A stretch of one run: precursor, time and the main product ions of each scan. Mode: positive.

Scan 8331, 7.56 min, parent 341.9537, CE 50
50.0722 | 989
58.2341 | 870
61.6912 | 924
69.5729 | 999
73.4269 | 861
77.3065 | 767
108.5168 | 901

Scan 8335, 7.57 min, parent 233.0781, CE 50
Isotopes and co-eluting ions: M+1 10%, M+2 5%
60.8081 | 870
61.3287 | 845
94.6691 | 999
150.8992 | 908
155.2175 | 883

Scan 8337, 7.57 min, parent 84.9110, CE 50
40.7410 | 64
48.2539 | 70
49.9598 | 69
78.9374 | 73
84.9111 | 999

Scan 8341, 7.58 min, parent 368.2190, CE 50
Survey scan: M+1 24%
50.4991 | 642
81.7028 | 644
87.9400 | 814
94.9876 | 587
146.6883 | 724
153.1281 | 729
228.4236 | 999
359.6356 | 691

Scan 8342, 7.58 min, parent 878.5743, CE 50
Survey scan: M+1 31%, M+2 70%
122.9246 | 999
206.8860 | 519
290.8486 | 414
782.3342 | 80

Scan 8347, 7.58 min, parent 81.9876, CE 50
40.8866 | 143
40.9612 | 999

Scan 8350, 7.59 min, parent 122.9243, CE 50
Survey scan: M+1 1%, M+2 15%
76.0942 | 266
80.0492 | 211
89.1186 | 163
94.9297 | 248
122.9242 | 999

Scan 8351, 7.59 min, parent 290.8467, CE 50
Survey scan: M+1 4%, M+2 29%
122.9244 | 999

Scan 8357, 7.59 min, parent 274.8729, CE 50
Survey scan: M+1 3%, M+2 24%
72.7008 | 307
91.7956 | 303
122.9247 | 999
153.8687 | 347
199.6671 | 317

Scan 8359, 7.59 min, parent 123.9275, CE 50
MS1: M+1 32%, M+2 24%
40.9723 | 970
65.7249 | 999

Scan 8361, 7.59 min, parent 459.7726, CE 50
51.7848 | 367
64.6454 | 332
82.6326 | 311
122.9248 | 999
123.9287 | 502
302.2740 | 359

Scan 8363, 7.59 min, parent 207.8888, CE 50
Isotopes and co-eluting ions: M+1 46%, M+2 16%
49.9192 | 829
90.0095 | 923
90.0395 | 878
104.8869 | 999

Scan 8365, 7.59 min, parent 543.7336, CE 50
68.1773 | 208
122.9240 | 999
135.2245 | 227
293.4025 | 215

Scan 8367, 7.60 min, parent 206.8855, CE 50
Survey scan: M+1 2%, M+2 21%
122.9244 | 999

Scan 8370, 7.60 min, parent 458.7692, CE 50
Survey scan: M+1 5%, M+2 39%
51.6619 | 21
122.9244 | 999
206.8865 | 174

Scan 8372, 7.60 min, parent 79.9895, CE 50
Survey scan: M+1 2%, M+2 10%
42.3537 | 973
48.2360 | 922
53.3280 | 999

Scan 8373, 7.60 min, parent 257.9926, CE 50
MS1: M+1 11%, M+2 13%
51.0807 | 831
56.3951 | 940
81.1316 | 990
94.9431 | 807
117.7234 | 999
122.4761 | 806
141.7365 | 850
227.6912 | 915
253.7000 | 912

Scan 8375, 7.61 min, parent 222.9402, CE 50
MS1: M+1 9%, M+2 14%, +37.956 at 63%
60.3810 | 876
63.1609 | 747
69.2104 | 783
91.8353 | 999
101.9119 | 849

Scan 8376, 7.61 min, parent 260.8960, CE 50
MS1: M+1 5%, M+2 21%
52.6485 | 604
84.5254 | 636
94.9300 | 999

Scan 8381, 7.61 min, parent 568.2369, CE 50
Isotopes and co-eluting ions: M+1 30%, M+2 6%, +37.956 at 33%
60.3889 | 334
92.5316 | 346
131.4620 | 337
150.7345 | 360
174.7416 | 315
199.3457 | 343
217.2305 | 378
568.2424 | 999

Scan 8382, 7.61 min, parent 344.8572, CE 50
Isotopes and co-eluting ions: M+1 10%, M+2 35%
54.0947 | 781
58.1470 | 703
94.9295 | 845
106.3147 | 681
129.5845 | 731
144.6746 | 781
260.8938 | 999

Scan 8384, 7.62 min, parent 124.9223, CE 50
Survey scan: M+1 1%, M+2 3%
40.9612 | 999
124.9231 | 41

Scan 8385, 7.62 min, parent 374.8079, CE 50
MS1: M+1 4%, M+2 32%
52.6663 | 60
55.2181 | 82
107.7266 | 87
122.9245 | 999
129.2715 | 76
146.5334 | 67
208.4259 | 68
292.3817 | 66

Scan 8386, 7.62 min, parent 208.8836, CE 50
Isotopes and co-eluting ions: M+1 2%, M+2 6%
55.3657 | 105
122.9245 | 501
123.2458 | 101
124.7592 | 102
124.9226 | 999
187.3790 | 110

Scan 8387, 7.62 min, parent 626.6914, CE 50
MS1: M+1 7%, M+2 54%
122.9244 | 999
206.8857 | 465
290.8468 | 54
531.1515 | 44

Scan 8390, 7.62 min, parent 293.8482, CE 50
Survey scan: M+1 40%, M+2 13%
61.4503 | 903
95.1701 | 905
96.7083 | 924
119.0112 | 813
122.9245 | 999

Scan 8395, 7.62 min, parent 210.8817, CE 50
63.0581 | 801
76.9545 | 760
78.7618 | 790
124.9225 | 999
184.4998 | 891

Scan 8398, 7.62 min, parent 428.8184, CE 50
69.9875 | 741
71.6983 | 832
81.2668 | 821
90.4666 | 849
99.7687 | 872
132.4194 | 930
169.7754 | 823
177.4486 | 737
277.1048 | 839
313.8210 | 865
351.5054 | 999

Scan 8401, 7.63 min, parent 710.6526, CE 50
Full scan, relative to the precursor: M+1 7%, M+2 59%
122.9245 | 999
206.8857 | 626
235.2888 | 45
290.8473 | 155
299.9643 | 39
309.7968 | 37

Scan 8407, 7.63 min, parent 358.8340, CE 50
66.4987 | 639
119.7199 | 564
122.9250 | 999

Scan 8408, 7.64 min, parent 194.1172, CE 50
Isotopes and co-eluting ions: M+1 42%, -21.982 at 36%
58.0651 | 318
80.0940 | 221
112.9640 | 222
135.0442 | 999
194.1173 | 587

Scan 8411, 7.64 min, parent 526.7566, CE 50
113.4226 | 395
122.9247 | 999
130.0872 | 311
164.8264 | 320

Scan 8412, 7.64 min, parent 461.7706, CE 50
86.0762 | 726
122.9243 | 999
180.9375 | 812
420.1775 | 722

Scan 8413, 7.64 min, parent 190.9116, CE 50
48.4516 | 999
53.7962 | 878
58.1708 | 882
73.5404 | 899
148.4799 | 969

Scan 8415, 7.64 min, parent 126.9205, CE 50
40.9612 | 999
49.6228 | 178
52.5631 | 203
73.3806 | 220

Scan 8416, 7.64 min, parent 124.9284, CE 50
40.9612 | 999

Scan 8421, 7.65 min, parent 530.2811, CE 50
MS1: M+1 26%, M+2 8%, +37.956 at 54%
57.0120 | 198
110.0711 | 999
180.1019 | 350
182.2362 | 198
220.1099 | 199
310.0856 | 179
446.2400 | 304

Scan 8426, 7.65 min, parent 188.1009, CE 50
52.0687 | 314
86.9368 | 299
97.0742 | 494
125.0693 | 517
129.0648 | 544
142.0963 | 999
171.0745 | 331

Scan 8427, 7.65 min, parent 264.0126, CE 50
57.7624 | 923
78.4952 | 984
85.0278 | 999
150.9437 | 858
166.0036 | 923
205.3847 | 917

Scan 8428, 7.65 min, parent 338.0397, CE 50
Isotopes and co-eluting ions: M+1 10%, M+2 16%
50.5973 | 814
95.2357 | 912
99.3897 | 862
114.9344 | 868
115.5270 | 847
204.7928 | 868
261.1657 | 999
294.5618 | 941

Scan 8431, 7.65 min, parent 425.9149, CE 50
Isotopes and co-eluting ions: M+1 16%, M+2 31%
54.0627 | 553
225.8074 | 432
257.9923 | 999
402.6632 | 455

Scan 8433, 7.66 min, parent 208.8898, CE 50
48.9081 | 62
50.1043 | 62
52.3997 | 80
94.5708 | 73
122.9243 | 558
124.9223 | 999

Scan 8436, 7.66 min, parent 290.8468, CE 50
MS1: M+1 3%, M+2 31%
122.9244 | 999

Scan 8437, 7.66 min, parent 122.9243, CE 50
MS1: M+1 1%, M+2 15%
63.7186 | 186
76.0943 | 297
122.9242 | 999

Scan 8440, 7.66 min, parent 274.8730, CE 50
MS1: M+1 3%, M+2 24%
107.0705 | 295
122.9250 | 999

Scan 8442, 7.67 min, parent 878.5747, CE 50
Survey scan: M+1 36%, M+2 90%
101.0186 | 28
122.9245 | 999
206.8858 | 588
290.8473 | 407
563.7269 | 36

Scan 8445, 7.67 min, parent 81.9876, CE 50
40.6948 | 103
40.9612 | 999
47.9505 | 122
57.1460 | 95

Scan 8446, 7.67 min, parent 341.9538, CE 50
54.9326 | 812
79.8829 | 856
114.1246 | 999
339.0730 | 839

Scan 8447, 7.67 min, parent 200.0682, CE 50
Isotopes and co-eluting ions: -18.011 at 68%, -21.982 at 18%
91.1113 | 999
116.6155 | 979
122.8331 | 867

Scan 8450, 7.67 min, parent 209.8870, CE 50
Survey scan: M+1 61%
58.0898 | 930
92.9451 | 899
115.9693 | 899
119.8814 | 999
187.1515 | 957

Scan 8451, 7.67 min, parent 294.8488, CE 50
53.9566 | 101
121.9537 | 96
122.9250 | 359
124.9223 | 999
126.9213 | 191
167.0227 | 93

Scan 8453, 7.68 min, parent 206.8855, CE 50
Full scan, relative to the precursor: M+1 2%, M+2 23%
57.2818 | 20
122.9245 | 999
182.2370 | 20

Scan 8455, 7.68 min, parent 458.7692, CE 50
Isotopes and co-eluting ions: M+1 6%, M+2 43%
122.9244 | 999
206.8856 | 170

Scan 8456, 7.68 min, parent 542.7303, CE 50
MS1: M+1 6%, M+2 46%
122.9244 | 999
206.8857 | 397
290.8480 | 28

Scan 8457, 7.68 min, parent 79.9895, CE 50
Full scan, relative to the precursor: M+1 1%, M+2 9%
41.1072 | 933
70.1276 | 999
70.7526 | 962

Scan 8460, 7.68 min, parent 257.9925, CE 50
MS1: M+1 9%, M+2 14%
56.4969 | 996
69.1725 | 999

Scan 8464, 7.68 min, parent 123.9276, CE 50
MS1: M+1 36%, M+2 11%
49.5630 | 827
56.0270 | 999
109.4264 | 868

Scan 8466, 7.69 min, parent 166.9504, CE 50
57.6334 | 901
69.7246 | 882
109.1627 | 927
111.8846 | 999
127.5934 | 934
149.1523 | 885

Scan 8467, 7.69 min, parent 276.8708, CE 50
61.7121 | 923
68.2258 | 996
99.6133 | 999
101.5088 | 976
118.2960 | 902
203.3946 | 983

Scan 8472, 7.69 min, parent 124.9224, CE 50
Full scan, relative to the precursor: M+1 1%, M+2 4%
40.9612 | 999

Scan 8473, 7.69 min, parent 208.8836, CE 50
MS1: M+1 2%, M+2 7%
50.4701 | 51
67.5691 | 49
91.9812 | 54
99.5692 | 50
122.9243 | 389
124.9225 | 999

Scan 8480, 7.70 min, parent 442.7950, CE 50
56.3154 | 578
70.2608 | 408
122.9245 | 999
181.8342 | 459
367.5830 | 413

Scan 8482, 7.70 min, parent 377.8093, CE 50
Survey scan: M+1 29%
95.1375 | 999
109.6766 | 915
115.3941 | 893
120.2459 | 859
124.9582 | 894
134.3756 | 850
168.5356 | 827
283.7111 | 927
303.0818 | 915

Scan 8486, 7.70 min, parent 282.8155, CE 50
62.2839 | 638
69.6682 | 638
70.2170 | 744
107.1338 | 599
114.8936 | 999
120.5871 | 676
128.7317 | 767
143.0314 | 619

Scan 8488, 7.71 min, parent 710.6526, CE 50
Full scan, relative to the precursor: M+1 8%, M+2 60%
122.9244 | 999
206.8859 | 619
290.8473 | 240

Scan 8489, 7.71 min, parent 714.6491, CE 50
122.9245 | 999
124.9225 | 753
206.8857 | 355
208.8838 | 421

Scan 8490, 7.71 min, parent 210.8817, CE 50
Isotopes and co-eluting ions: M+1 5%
48.8745 | 962
80.3946 | 964
121.9785 | 972
124.9230 | 999
135.5081 | 981

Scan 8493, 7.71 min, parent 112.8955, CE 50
70.0649 | 696
96.0807 | 581
112.8957 | 999

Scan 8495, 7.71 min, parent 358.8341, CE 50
83.6313 | 782
122.9248 | 999
160.4576 | 691
195.2163 | 695

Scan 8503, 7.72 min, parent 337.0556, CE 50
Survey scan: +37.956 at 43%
115.4598 | 979
117.8798 | 999
290.1477 | 940

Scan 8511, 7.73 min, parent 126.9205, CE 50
40.9612 | 999
47.9219 | 124

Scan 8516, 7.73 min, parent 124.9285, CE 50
40.9612 | 999

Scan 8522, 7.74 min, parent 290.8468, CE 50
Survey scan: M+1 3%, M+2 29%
122.9245 | 999

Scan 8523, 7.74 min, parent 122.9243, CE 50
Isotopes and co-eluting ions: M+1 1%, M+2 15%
44.9153 | 127
94.9286 | 204
122.9244 | 999

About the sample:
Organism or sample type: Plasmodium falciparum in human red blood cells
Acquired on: Thermo Orbitrap Exploris 240
This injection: material: red blood cells; time: 12 h; strain: PfD7-GFP; health: infected; dose: 41 µM; chromatography: HILIC; Atlantis Premier BEH Z-HILIC (100 x 2.1mm, 1.7um)
Dataset: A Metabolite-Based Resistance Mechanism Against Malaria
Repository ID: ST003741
